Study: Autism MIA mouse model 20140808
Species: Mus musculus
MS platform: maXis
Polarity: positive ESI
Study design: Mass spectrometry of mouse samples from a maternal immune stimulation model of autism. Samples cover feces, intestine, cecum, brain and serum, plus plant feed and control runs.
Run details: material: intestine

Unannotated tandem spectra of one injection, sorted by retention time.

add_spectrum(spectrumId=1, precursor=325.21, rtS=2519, MZ=np.array([76.22, 163.18, 205.04, 253.24, 266.52, 323.01, 323.13, 323.23, 325.21, 325.59]), rel_int=np.array([26, 138, 26, 155, 56, 198, 155, 129, 999, 43]))

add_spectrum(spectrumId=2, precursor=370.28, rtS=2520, MZ=np.array([95.09, 113.04, 114.28, 120.10, 141.09, 149.05, 157.10, 175.03, 199.01, 225.04, 250.97, 284.27, 299.24, 304.97, 333.32, 350.77, 355.20, 357.75, 368.41, 368.45, 370.20, 370.28]), rel_int=np.array([379, 235, 267, 224, 240, 305, 219, 278, 182, 176, 192, 219, 203, 224, 224, 337, 198, 182, 182, 187, 182, 999]))

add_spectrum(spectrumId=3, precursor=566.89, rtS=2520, MZ=np.array([94.16, 158.96, 184.07, 226.95, 294.95, 297.07, 312.17, 362.93, 364.94, 390.84, 430.93, 481.27, 497.23, 503.33, 525.29, 533.83, 563.12, 564.83, 565.12, 565.15, 565.27, 565.38]), rel_int=np.array([414, 715, 309, 999, 707, 357, 447, 828, 487, 382, 422, 341, 325, 357, 341, 512, 317, 479, 479, 341, 422, 317]))

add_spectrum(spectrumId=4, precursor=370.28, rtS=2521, MZ=np.array([101.63, 108.13, 123.11, 141.08, 151.02, 210.21, 245.27, 265.02, 285.01, 303.02, 305.15, 305.18, 308.25, 325.21, 325.34, 355.11, 357.11, 368.22, 368.26, 368.36, 368.42, 370.28]), rel_int=np.array([180, 259, 196, 201, 248, 259, 217, 196, 227, 254, 190, 196, 190, 259, 248, 190, 190, 307, 217, 301, 275, 999]))

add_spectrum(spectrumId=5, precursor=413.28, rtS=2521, MZ=np.array([117.05, 119.77, 188.13, 277.26, 300.54, 301.14, 319.38, 343.13, 344.13, 369.04, 371.21, 387.56, 388.24, 410.31, 410.49, 411.19, 411.31, 411.35, 411.42, 413.21, 413.29, 413.35]), rel_int=np.array([261, 199, 159, 170, 142, 182, 165, 216, 114, 153, 182, 91, 358, 216, 148, 204, 272, 335, 165, 233, 999, 142]))

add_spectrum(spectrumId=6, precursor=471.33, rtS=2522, MZ=np.array([132.98, 172.11, 197.98, 232.12, 254.24, 271.01, 294.97, 302.56, 343.20, 409.34, 425.31, 431.34, 438.30, 452.60, 468.31, 468.83, 469.24, 469.31, 469.37, 469.44, 471.33, 471.40]), rel_int=np.array([153, 174, 142, 153, 116, 102, 134, 116, 160, 102, 109, 105, 160, 105, 182, 134, 109, 160, 116, 222, 999, 294]))

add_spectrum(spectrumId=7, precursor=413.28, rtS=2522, MZ=np.array([131.00, 139.03, 140.97, 168.04, 183.01, 210.05, 259.24, 269.25, 301.17, 343.22, 371.16, 373.15, 388.08, 394.29, 397.32, 410.27, 410.39, 410.48, 410.75, 411.28, 413.21, 413.28]), rel_int=np.array([240, 227, 208, 260, 318, 234, 240, 214, 246, 260, 195, 260, 208, 240, 214, 214, 292, 201, 389, 214, 240, 999]))

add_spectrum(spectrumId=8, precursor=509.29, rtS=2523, MZ=np.array([137.09, 156.09, 159.07, 184.07, 226.96, 300.29, 304.97, 315.30, 340.44, 351.23, 371.17, 373.18, 374.92, 375.21, 390.16, 441.11, 443.12, 506.81, 507.33, 509.29, 509.34, 509.54]), rel_int=np.array([317, 495, 374, 406, 268, 447, 276, 341, 333, 333, 309, 309, 292, 349, 317, 300, 284, 292, 690, 999, 268, 512]))

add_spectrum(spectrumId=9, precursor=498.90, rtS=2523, MZ=np.array([147.22, 157.57, 158.96, 159.97, 210.09, 226.95, 227.96, 294.94, 362.93, 363.41, 388.64, 396.32, 400.21, 429.13, 431.91, 496.32, 496.82, 496.85, 497.28, 497.32, 497.38, 499.27]), rel_int=np.array([288, 336, 687, 304, 320, 999, 304, 471, 743, 296, 392, 352, 352, 376, 288, 735, 296, 320, 392, 360, 719, 328]))

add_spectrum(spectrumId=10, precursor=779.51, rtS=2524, MZ=np.array([84.52, 146.98, 149.13, 164.00, 170.97, 198.93, 310.00, 331.21, 387.29, 599.59, 601.52, 635.57, 641.52, 641.55, 641.56, 711.36, 775.53, 776.55, 777.57, 779.40, 779.51, 779.61]), rel_int=np.array([116, 153, 116, 194, 102, 118, 104, 120, 109, 113, 166, 166, 185, 125, 106, 155, 236, 213, 104, 153, 999, 384]))

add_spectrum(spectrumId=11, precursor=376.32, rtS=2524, MZ=np.array([141.09, 156.16, 200.95, 236.09, 298.17, 306.31, 307.98, 329.23, 345.47, 356.21, 374.30, 376.20, 376.26, 376.32]), rel_int=np.array([244, 97, 97, 195, 151, 219, 195, 146, 171, 161, 190, 190, 127, 999]))

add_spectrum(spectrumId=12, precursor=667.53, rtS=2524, MZ=np.array([123.12, 135.00, 191.07, 226.95, 257.92, 311.30, 327.25, 331.23, 363.17, 368.39, 533.15, 597.15, 599.95, 634.89, 664.45, 664.93, 665.24, 665.43, 665.51, 667.52, 667.58, 667.66]), rel_int=np.array([368, 361, 283, 283, 305, 368, 326, 333, 290, 319, 425, 290, 340, 340, 595, 807, 397, 786, 999, 439, 588, 340]))

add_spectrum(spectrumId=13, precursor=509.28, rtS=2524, MZ=np.array([83.83, 161.13, 177.02, 190.02, 213.19, 220.86, 283.13, 301.13, 304.50, 337.15, 343.18, 373.63, 427.28, 442.30, 449.25, 472.26, 492.22, 507.28, 509.02, 509.28, 509.34, 509.45]), rel_int=np.array([317, 310, 317, 276, 317, 255, 241, 262, 269, 331, 248, 317, 331, 303, 303, 269, 282, 303, 310, 999, 303, 282]))

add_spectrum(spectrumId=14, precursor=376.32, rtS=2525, MZ=np.array([111.59, 129.68, 133.01, 137.10, 141.08, 141.14, 151.09, 154.23, 167.27, 174.94, 235.06, 264.27, 301.44, 309.22, 317.18, 330.05, 342.18, 355.85, 374.29, 376.32, 376.37, 376.42]), rel_int=np.array([99, 117, 88, 173, 184, 215, 95, 145, 131, 155, 145, 138, 81, 152, 162, 148, 120, 148, 155, 999, 254, 141]))

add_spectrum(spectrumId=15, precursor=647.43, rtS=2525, MZ=np.array([135.11, 262.26, 264.27, 264.30, 280.28, 331.09, 349.11, 398.87, 417.28, 454.62, 614.38, 628.57, 628.63, 630.61, 643.89, 644.41, 645.41, 645.48, 645.85, 647.26, 647.43, 647.53]), rel_int=np.array([148, 489, 159, 163, 170, 156, 170, 145, 217, 159, 185, 152, 203, 297, 159, 166, 246, 195, 170, 192, 999, 188]))

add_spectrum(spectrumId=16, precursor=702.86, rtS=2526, MZ=np.array([109.10, 158.96, 226.95, 253.46, 277.13, 294.93, 295.02, 307.30, 339.28, 353.32, 356.31, 430.92, 436.21, 462.30, 498.89, 564.55, 566.90, 604.55, 620.40, 634.85, 692.80, 702.53]), rel_int=np.array([238, 358, 999, 346, 261, 250, 278, 267, 386, 346, 278, 710, 250, 295, 386, 301, 363, 272, 290, 301, 272, 715]))

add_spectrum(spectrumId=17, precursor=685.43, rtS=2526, MZ=np.array([103.07, 104.55, 109.69, 134.21, 223.47, 267.13, 341.33, 353.27, 354.27, 359.22, 406.64, 415.26, 533.42, 546.35, 615.48, 619.54, 620.92, 621.41, 650.42, 683.43, 685.43, 685.53]), rel_int=np.array([60, 61, 68, 67, 92, 61, 62, 167, 187, 62, 71, 61, 71, 60, 96, 67, 61, 101, 60, 65, 999, 117]))

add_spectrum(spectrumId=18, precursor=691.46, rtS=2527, MZ=np.array([284.14, 295.23, 346.21, 362.93, 407.29, 430.94, 520.43, 542.37, 579.91, 620.42, 620.92, 621.19, 621.39, 656.41, 657.35, 686.76, 687.94, 688.45, 688.49, 691.46, 691.55, 691.63]), rel_int=np.array([139, 156, 139, 217, 150, 136, 150, 156, 136, 153, 245, 153, 180, 153, 173, 150, 163, 340, 160, 999, 245, 197]))

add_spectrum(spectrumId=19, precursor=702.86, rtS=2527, MZ=np.array([113.52, 120.96, 158.97, 226.95, 260.89, 294.94, 339.29, 421.80, 426.34, 430.92, 432.92, 476.92, 498.89, 499.99, 545.42, 563.51, 566.93, 567.90, 599.45, 665.90, 683.78, 699.51]), rel_int=np.array([315, 370, 301, 999, 376, 308, 472, 308, 329, 807, 301, 349, 506, 370, 329, 308, 301, 308, 301, 465, 417, 356]))

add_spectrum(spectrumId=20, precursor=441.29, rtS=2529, MZ=np.array([99.05, 146.99, 172.11, 177.09, 216.02, 226.95, 252.04, 300.12, 324.27, 371.12, 371.15, 373.17, 375.22, 376.32, 421.79, 438.30, 438.58, 439.15, 439.22, 439.29, 441.21, 441.30]), rel_int=np.array([280, 251, 210, 307, 154, 230, 238, 224, 300, 161, 251, 440, 251, 265, 224, 342, 259, 224, 342, 280, 230, 999]))

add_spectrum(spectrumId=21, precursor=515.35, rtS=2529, MZ=np.array([109.46, 130.00, 226.95, 242.92, 247.26, 347.08, 370.80, 377.32, 379.90, 381.29, 382.29, 417.26, 425.32, 477.38, 482.34, 512.32, 513.31, 513.35, 513.41, 515.35, 515.45, 515.63]), rel_int=np.array([131, 189, 160, 127, 153, 182, 105, 84, 142, 105, 113, 142, 153, 142, 102, 211, 113, 265, 305, 999, 127, 127]))

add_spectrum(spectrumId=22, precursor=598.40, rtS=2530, MZ=np.array([184.99, 218.12, 255.12, 265.96, 282.93, 283.25, 362.93, 460.91, 461.19, 482.23, 559.32, 562.38, 562.89, 588.90, 595.39, 596.36, 596.42, 596.60, 598.28, 598.40, 598.64, 598.77]), rel_int=np.array([274, 261, 261, 287, 300, 261, 268, 274, 307, 281, 287, 320, 353, 255, 346, 281, 287, 294, 268, 999, 268, 274]))

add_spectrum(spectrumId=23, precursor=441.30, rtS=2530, MZ=np.array([133.00, 172.13, 197.99, 313.29, 371.15, 375.18, 376.04, 376.32, 377.33, 420.13, 438.26, 438.79, 439.11, 439.26, 439.29, 439.33, 439.78, 441.15, 441.30, 441.36, 441.39, 441.45]), rel_int=np.array([208, 175, 357, 156, 292, 156, 169, 279, 337, 350, 337, 253, 311, 260, 383, 234, 266, 272, 999, 324, 396, 208]))

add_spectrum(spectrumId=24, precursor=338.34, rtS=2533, MZ=np.array([52.70, 101.74, 110.11, 128.10, 135.01, 149.13, 150.11, 150.14, 159.17, 254.24, 263.23, 303.32, 319.29, 320.30, 321.31, 322.27, 324.21, 336.19, 336.26, 338.10, 338.24, 338.33]), rel_int=np.array([304, 330, 348, 365, 556, 382, 400, 382, 330, 426, 487, 374, 382, 295, 321, 278, 287, 304, 608, 400, 330, 999]))

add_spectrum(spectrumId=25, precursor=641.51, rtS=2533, MZ=np.array([104.11, 155.18, 161.97, 226.95, 239.04, 250.26, 262.26, 311.26, 371.16, 401.93, 460.31, 472.50, 570.34, 574.40, 578.35, 607.32, 609.59, 626.59, 638.36, 639.39, 639.92, 641.51]), rel_int=np.array([241, 276, 276, 323, 235, 247, 300, 259, 259, 229, 311, 264, 229, 229, 229, 235, 247, 981, 235, 341, 241, 999]))

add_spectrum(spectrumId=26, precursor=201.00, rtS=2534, MZ=np.array([58.16, 75.91, 79.51, 94.43, 115.83, 128.18, 129.14, 130.98, 136.62, 148.98, 150.97, 158.97, 160.97, 169.07, 170.10, 178.99, 185.08, 199.00, 199.12, 201.01, 201.08, 201.31]), rel_int=np.array([185, 282, 259, 236, 204, 227, 264, 398, 180, 703, 999, 356, 324, 176, 185, 301, 194, 629, 416, 356, 208, 217]))

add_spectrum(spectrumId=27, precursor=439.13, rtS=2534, MZ=np.array([98.10, 140.15, 150.13, 164.99, 192.93, 193.20, 204.08, 247.06, 269.12, 275.23, 305.23, 306.11, 337.31, 351.33, 371.16, 372.16, 437.30, 437.37, 438.75, 438.79, 439.24, 439.30]), rel_int=np.array([516, 648, 362, 373, 406, 450, 373, 571, 637, 362, 351, 395, 472, 483, 505, 351, 417, 351, 527, 373, 516, 999]))

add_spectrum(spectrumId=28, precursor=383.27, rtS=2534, MZ=np.array([161.66, 171.07, 212.42, 219.96, 240.77, 247.01, 273.13, 311.21, 311.25, 319.24, 324.33, 325.35, 346.29, 364.29, 380.94, 381.25, 381.29, 383.23, 383.27, 383.33, 383.46]), rel_int=np.array([39, 287, 294, 235, 131, 255, 39, 78, 248, 209, 222, 470, 287, 183, 274, 215, 229, 209, 999, 261, 313]))

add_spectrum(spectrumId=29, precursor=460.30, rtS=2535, MZ=np.array([145.56, 203.89, 205.89, 217.13, 257.01, 351.23, 353.27, 361.31, 391.18, 439.35, 442.35, 452.85, 457.33, 457.41, 457.45, 458.20, 458.27, 458.33, 458.34, 458.39, 460.31, 460.39]), rel_int=np.array([326, 318, 318, 281, 377, 237, 178, 252, 229, 185, 207, 126, 585, 281, 163, 348, 192, 274, 229, 377, 999, 451]))

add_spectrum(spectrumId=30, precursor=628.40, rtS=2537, MZ=np.array([251.20, 277.13, 287.21, 308.15, 317.32, 325.22, 333.15, 422.89, 460.85, 467.27, 467.38, 473.58, 596.32, 598.41, 598.92, 599.43, 601.29, 625.31, 625.95, 628.40, 628.44, 628.50]), rel_int=np.array([449, 431, 477, 412, 504, 394, 467, 477, 431, 412, 422, 385, 431, 944, 458, 367, 449, 440, 422, 999, 486, 394]))

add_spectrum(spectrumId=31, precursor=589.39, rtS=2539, MZ=np.array([309.33, 320.19, 325.21, 377.32, 419.15, 448.62, 448.72, 461.18, 524.23, 526.24, 554.39, 570.27, 585.87, 586.38, 586.55, 586.90, 587.32, 587.37, 587.40, 587.54, 589.39, 589.45]), rel_int=np.array([387, 342, 441, 405, 369, 360, 423, 306, 315, 495, 360, 288, 423, 288, 315, 315, 288, 585, 297, 342, 999, 540]))

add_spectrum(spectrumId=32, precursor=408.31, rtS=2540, MZ=np.array([54.09, 77.15, 98.99, 148.07, 165.13, 178.12, 184.08, 192.13, 206.06, 217.02, 220.18, 221.17, 222.18, 236.17, 248.16, 250.18, 266.17, 278.19, 315.94, 351.21, 362.31, 406.29]), rel_int=np.array([163, 190, 153, 140, 166, 137, 343, 296, 146, 143, 180, 549, 180, 203, 240, 999, 156, 193, 156, 143, 156, 156]))

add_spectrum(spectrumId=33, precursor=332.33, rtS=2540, MZ=np.array([66.94, 88.36, 91.05, 91.07, 147.31, 192.09, 222.89, 229.43, 235.13, 256.09, 280.93, 289.16, 316.17, 330.11, 330.24, 330.34, 332.11, 332.22, 332.33, 332.39]), rel_int=np.array([378, 252, 315, 468, 144, 279, 315, 360, 306, 387, 387, 315, 234, 540, 171, 378, 342, 441, 999, 405]))

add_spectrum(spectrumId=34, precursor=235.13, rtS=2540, MZ=np.array([64.65, 87.97, 110.64, 137.96, 174.51, 193.12, 197.88, 235.06, 235.13, 235.16, 235.43]), rel_int=np.array([42, 163, 42, 177, 42, 248, 248, 290, 999, 213, 213]))

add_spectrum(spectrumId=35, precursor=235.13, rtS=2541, MZ=np.array([46.74, 81.99, 89.32, 103.04, 122.46, 162.09, 163.13, 174.51, 181.71, 212.01, 220.10, 235.08, 235.13]), rel_int=np.array([339, 305, 50, 281, 50, 256, 305, 272, 396, 429, 256, 396, 999]))

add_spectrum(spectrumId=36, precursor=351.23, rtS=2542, MZ=np.array([56.88, 91.05, 93.07, 97.09, 97.11, 109.10, 127.32, 133.10, 160.96, 238.23, 242.09, 292.32, 295.28, 301.29, 304.27, 305.13, 314.28, 327.50, 349.18, 349.21, 349.28, 351.23]), rel_int=np.array([113, 87, 74, 87, 80, 84, 84, 91, 80, 95, 87, 78, 76, 71, 73, 71, 89, 76, 128, 108, 76, 999]))

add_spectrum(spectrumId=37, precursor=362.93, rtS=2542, MZ=np.array([90.97, 107.99, 109.14, 138.31, 142.96, 158.96, 180.83, 226.95, 227.95, 227.98, 265.17, 300.89, 341.17, 360.34, 361.15, 361.29, 362.69, 363.13, 363.22, 363.23, 363.29, 363.32]), rel_int=np.array([262, 293, 306, 219, 219, 999, 269, 250, 200, 250, 275, 200, 337, 194, 194, 206, 293, 200, 262, 181, 343, 319]))

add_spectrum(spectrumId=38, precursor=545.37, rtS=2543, MZ=np.array([72.01, 111.07, 150.04, 150.09, 194.12, 209.05, 226.95, 237.11, 250.18, 266.17, 363.27, 376.33, 409.31, 487.29, 510.86, 529.44, 542.30, 542.87, 543.26, 543.39, 545.12, 545.37]), rel_int=np.array([268, 328, 343, 268, 306, 336, 425, 306, 447, 440, 320, 432, 313, 276, 298, 276, 328, 380, 298, 626, 313, 999]))

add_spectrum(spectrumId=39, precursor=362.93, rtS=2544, MZ=np.array([140.99, 150.60, 158.97, 163.08, 222.90, 226.95, 281.20, 294.19, 296.01, 309.19, 324.49, 346.16, 357.86, 360.32, 360.67, 361.15, 361.21, 361.36, 363.15, 363.24, 363.26, 363.30]), rel_int=np.array([303, 296, 262, 365, 269, 999, 227, 372, 214, 303, 207, 317, 255, 344, 331, 220, 386, 241, 269, 227, 248, 386]))

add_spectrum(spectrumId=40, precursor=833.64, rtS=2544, MZ=np.array([166.06, 173.08, 176.97, 184.07, 226.96, 329.24, 362.95, 447.98, 510.21, 566.90, 621.41, 650.60, 651.58, 653.61, 693.51, 775.58, 778.58, 830.65, 831.75, 833.61, 833.65, 833.82]), rel_int=np.array([380, 349, 364, 511, 341, 364, 333, 325, 441, 380, 333, 643, 619, 341, 356, 410, 349, 356, 364, 999, 527, 341]))

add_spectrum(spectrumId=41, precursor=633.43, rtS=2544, MZ=np.array([158.97, 220.17, 227.95, 345.18, 351.22, 362.91, 430.92, 457.32, 467.31, 532.25, 565.21, 584.46, 598.40, 598.90, 599.40, 600.34, 630.35, 631.44, 631.49, 633.31, 633.34, 633.44]), rel_int=np.array([243, 227, 216, 319, 221, 351, 238, 216, 221, 265, 221, 302, 999, 729, 378, 238, 292, 275, 211, 243, 238, 826]))

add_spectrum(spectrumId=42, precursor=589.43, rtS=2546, MZ=np.array([158.96, 226.95, 232.13, 331.21, 339.28, 348.28, 353.31, 368.13, 431.17, 445.19, 520.39, 521.46, 555.36, 586.42, 586.50, 586.58, 587.40, 587.43, 587.51, 589.42, 589.42, 589.50]), rel_int=np.array([417, 378, 456, 640, 378, 427, 369, 427, 456, 369, 369, 398, 378, 446, 417, 495, 795, 999, 446, 951, 805, 456]))

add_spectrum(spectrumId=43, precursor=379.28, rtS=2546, MZ=np.array([77.90, 107.48, 107.97, 117.06, 128.14, 134.99, 184.07, 187.02, 240.86, 284.30, 292.58, 298.90, 302.35, 309.98, 334.30, 375.15, 376.32, 377.26, 377.32, 379.20, 379.28, 379.37]), rel_int=np.array([201, 285, 292, 311, 266, 292, 253, 266, 188, 175, 182, 234, 240, 234, 272, 234, 882, 260, 629, 266, 999, 285]))

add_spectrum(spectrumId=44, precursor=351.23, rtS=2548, MZ=np.array([101.96, 121.10, 139.14, 149.02, 153.36, 156.89, 181.09, 198.12, 213.20, 214.17, 238.23, 246.40, 284.32, 321.15, 331.31, 336.18, 336.33, 349.13, 349.19, 349.32, 351.18, 351.23]), rel_int=np.array([310, 255, 331, 282, 324, 214, 296, 214, 172, 248, 324, 193, 262, 241, 269, 220, 317, 214, 579, 262, 296, 999]))

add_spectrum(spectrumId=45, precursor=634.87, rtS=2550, MZ=np.array([107.08, 158.96, 226.96, 281.67, 362.93, 421.95, 430.90, 498.90, 502.94, 531.52, 588.74, 598.18, 598.40, 598.72, 598.90, 599.40, 600.40, 606.38, 631.51, 632.38, 633.30, 634.55]), rel_int=np.array([103, 106, 622, 103, 357, 128, 148, 226, 133, 133, 145, 106, 477, 103, 999, 172, 123, 118, 118, 108, 116, 121]))

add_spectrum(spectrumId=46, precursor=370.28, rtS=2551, MZ=np.array([50.26, 97.10, 99.07, 101.72, 208.23, 223.56, 244.14, 266.82, 300.99, 301.10, 305.07, 309.02, 315.60, 325.27, 353.26, 354.28, 367.29, 368.38, 368.43, 370.01, 370.28, 370.33]), rel_int=np.array([173, 290, 210, 28, 294, 145, 98, 163, 154, 238, 145, 196, 56, 154, 215, 168, 159, 79, 219, 61, 999, 467]))

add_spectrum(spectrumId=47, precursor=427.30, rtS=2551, MZ=np.array([56.30, 150.06, 158.96, 167.51, 186.33, 209.16, 223.91, 226.95, 238.11, 242.92, 276.25, 344.29, 359.12, 362.25, 362.93, 384.54, 390.21, 403.35, 425.27, 425.36, 427.24, 427.31]), rel_int=np.array([266, 196, 300, 248, 225, 191, 202, 497, 260, 237, 248, 225, 219, 294, 208, 225, 202, 329, 185, 294, 219, 999]))

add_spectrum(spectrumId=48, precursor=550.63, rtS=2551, MZ=np.array([86.28, 140.95, 142.97, 170.10, 184.08, 197.98, 265.96, 289.00, 298.36, 350.22, 368.26, 415.24, 433.37, 439.87, 445.32, 466.34, 509.30, 511.00, 543.88, 548.31, 548.81, 550.63]), rel_int=np.array([354, 209, 215, 303, 278, 278, 209, 266, 247, 285, 266, 247, 209, 221, 228, 247, 221, 266, 285, 329, 329, 999]))

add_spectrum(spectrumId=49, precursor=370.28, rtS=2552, MZ=np.array([131.09, 144.33, 171.12, 173.99, 175.15, 186.15, 193.16, 193.51, 228.23, 257.23, 266.29, 273.26, 279.21, 283.24, 301.04, 301.20, 307.26, 318.06, 325.33, 327.23, 368.43, 370.27]), rel_int=np.array([231, 323, 274, 195, 256, 207, 183, 195, 347, 134, 225, 195, 238, 207, 299, 177, 177, 286, 201, 231, 384, 999]))

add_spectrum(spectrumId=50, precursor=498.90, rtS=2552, MZ=np.array([121.01, 122.03, 150.95, 226.95, 266.00, 320.20, 362.93, 363.93, 396.27, 430.90, 437.66, 456.37, 459.26, 467.29, 467.36, 478.11, 496.58, 496.80, 497.19, 497.26, 497.35, 498.70]), rel_int=np.array([200, 238, 205, 999, 195, 171, 338, 195, 185, 214, 228, 247, 176, 247, 262, 195, 181, 404, 219, 209, 352, 195]))

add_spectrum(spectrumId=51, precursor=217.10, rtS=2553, MZ=np.array([113.34, 146.98, 157.29, 159.10, 165.00, 173.08, 174.99, 215.11, 215.15, 217.11]), rel_int=np.array([223, 268, 54, 455, 375, 384, 285, 259, 392, 999]))

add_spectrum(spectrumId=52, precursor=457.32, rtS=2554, MZ=np.array([130.02, 139.03, 148.97, 155.11, 165.01, 283.28, 305.88, 363.15, 400.54, 413.29, 422.32, 423.95, 450.55, 455.25, 455.30, 455.33, 457.32, 457.35]), rel_int=np.array([210, 166, 191, 222, 253, 321, 222, 222, 136, 142, 154, 37, 148, 142, 493, 123, 999, 567]))

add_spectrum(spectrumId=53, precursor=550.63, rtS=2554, MZ=np.array([130.16, 167.59, 184.07, 193.11, 226.94, 274.13, 318.35, 349.21, 351.22, 362.93, 380.29, 411.20, 414.24, 441.30, 509.24, 540.84, 547.38, 547.40, 548.34, 548.45, 548.86, 550.63]), rel_int=np.array([155, 258, 146, 211, 194, 181, 164, 146, 155, 224, 172, 146, 267, 159, 151, 151, 198, 164, 207, 181, 254, 999]))

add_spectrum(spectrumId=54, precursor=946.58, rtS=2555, MZ=np.array([215.34, 265.98, 270.97, 326.87, 329.05, 345.40, 452.06, 566.86, 567.32, 576.38, 627.52, 732.12, 751.58, 752.52, 808.53, 810.59, 811.60, 812.64, 836.61, 924.49, 946.55, 946.62]), rel_int=np.array([244, 481, 331, 256, 319, 287, 250, 250, 244, 319, 406, 262, 256, 256, 275, 999, 293, 250, 275, 287, 293, 437]))

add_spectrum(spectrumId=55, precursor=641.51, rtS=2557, MZ=np.array([262.25, 269.25, 280.26, 293.20, 312.31, 339.28, 445.65, 507.42, 510.20, 571.08, 606.38, 621.60, 623.09, 626.57, 627.60, 628.59, 639.40, 639.47, 639.54, 641.43, 641.51, 641.66]), rel_int=np.array([356, 269, 280, 304, 234, 327, 333, 245, 228, 275, 269, 240, 315, 386, 502, 228, 339, 368, 240, 263, 999, 327]))

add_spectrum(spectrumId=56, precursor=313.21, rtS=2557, MZ=np.array([60.87, 89.01, 125.55, 130.63, 135.00, 156.94, 158.96, 234.02, 244.17, 245.94, 247.54, 257.11, 277.30, 285.16, 297.32, 311.20, 312.87, 313.21, 313.30]), rel_int=np.array([112, 33, 33, 33, 190, 73, 218, 33, 257, 268, 33, 279, 201, 67, 33, 240, 162, 999, 173]))

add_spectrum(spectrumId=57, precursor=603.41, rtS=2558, MZ=np.array([158.97, 179.14, 210.99, 229.01, 313.11, 397.32, 411.75, 474.97, 487.24, 536.60, 569.10, 571.31, 599.40, 599.90, 600.35, 600.90, 601.40, 601.45, 601.49, 603.34, 603.41, 603.50]), rel_int=np.array([120, 98, 84, 98, 78, 87, 91, 78, 76, 104, 87, 82, 85, 138, 78, 96, 74, 78, 113, 80, 999, 138]))

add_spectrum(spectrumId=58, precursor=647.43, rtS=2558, MZ=np.array([210.16, 226.96, 263.26, 264.26, 264.28, 267.00, 280.27, 381.03, 388.73, 447.92, 548.44, 576.39, 611.81, 615.36, 626.60, 627.59, 628.59, 643.92, 645.48, 645.54, 647.43, 647.62]), rel_int=np.array([68, 110, 71, 93, 71, 84, 85, 71, 100, 72, 87, 90, 110, 69, 106, 105, 113, 77, 87, 81, 999, 81]))

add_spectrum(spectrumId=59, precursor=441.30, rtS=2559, MZ=np.array([116.05, 176.48, 199.11, 240.96, 242.53, 242.65, 266.05, 313.23, 345.25, 351.29, 435.94, 438.28, 438.78, 438.78, 439.16, 439.29, 439.34, 440.95, 441.15, 441.30, 441.36, 441.62]), rel_int=np.array([235, 164, 246, 191, 87, 87, 191, 207, 257, 147, 76, 780, 235, 246, 142, 191, 213, 71, 142, 999, 480, 76]))

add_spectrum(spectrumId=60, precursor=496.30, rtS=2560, MZ=np.array([113.82, 158.96, 184.07, 193.22, 226.95, 227.95, 228.95, 295.93, 362.92, 381.31, 399.14, 411.20, 418.30, 430.91, 442.79, 463.09, 464.28, 471.80, 478.33, 494.32, 494.41, 496.30]), rel_int=np.array([268, 255, 255, 255, 509, 307, 294, 327, 803, 307, 189, 248, 209, 209, 307, 196, 261, 196, 229, 261, 209, 999]))

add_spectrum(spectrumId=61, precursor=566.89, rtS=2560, MZ=np.array([149.14, 161.02, 181.31, 188.11, 198.63, 226.95, 282.11, 294.94, 299.12, 311.29, 352.55, 376.82, 402.27, 416.23, 423.27, 430.91, 431.08, 466.29, 504.33, 529.15, 564.36, 566.88]), rel_int=np.array([487, 374, 443, 400, 408, 513, 391, 764, 513, 356, 513, 417, 382, 339, 504, 999, 391, 356, 504, 365, 365, 382]))

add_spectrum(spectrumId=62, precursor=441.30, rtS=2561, MZ=np.array([198.02, 199.10, 219.10, 234.70, 237.50, 300.16, 371.17, 375.18, 377.26, 378.25, 395.99, 400.21, 433.09, 437.25, 438.25, 438.29, 438.79, 439.14, 439.25, 439.31, 441.30, 441.36]), rel_int=np.array([196, 333, 324, 282, 376, 367, 640, 265, 367, 256, 341, 376, 299, 273, 316, 376, 777, 734, 230, 265, 999, 265]))

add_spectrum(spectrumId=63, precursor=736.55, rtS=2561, MZ=np.array([123.12, 130.15, 184.08, 185.10, 205.15, 215.14, 270.98, 327.15, 420.25, 549.59, 598.90, 664.45, 665.51, 666.58, 666.67, 674.59, 702.95, 729.91, 732.52, 734.58, 736.39, 736.49]), rel_int=np.array([447, 313, 358, 365, 470, 350, 350, 328, 320, 418, 358, 320, 425, 559, 328, 403, 328, 336, 999, 365, 529, 932]))
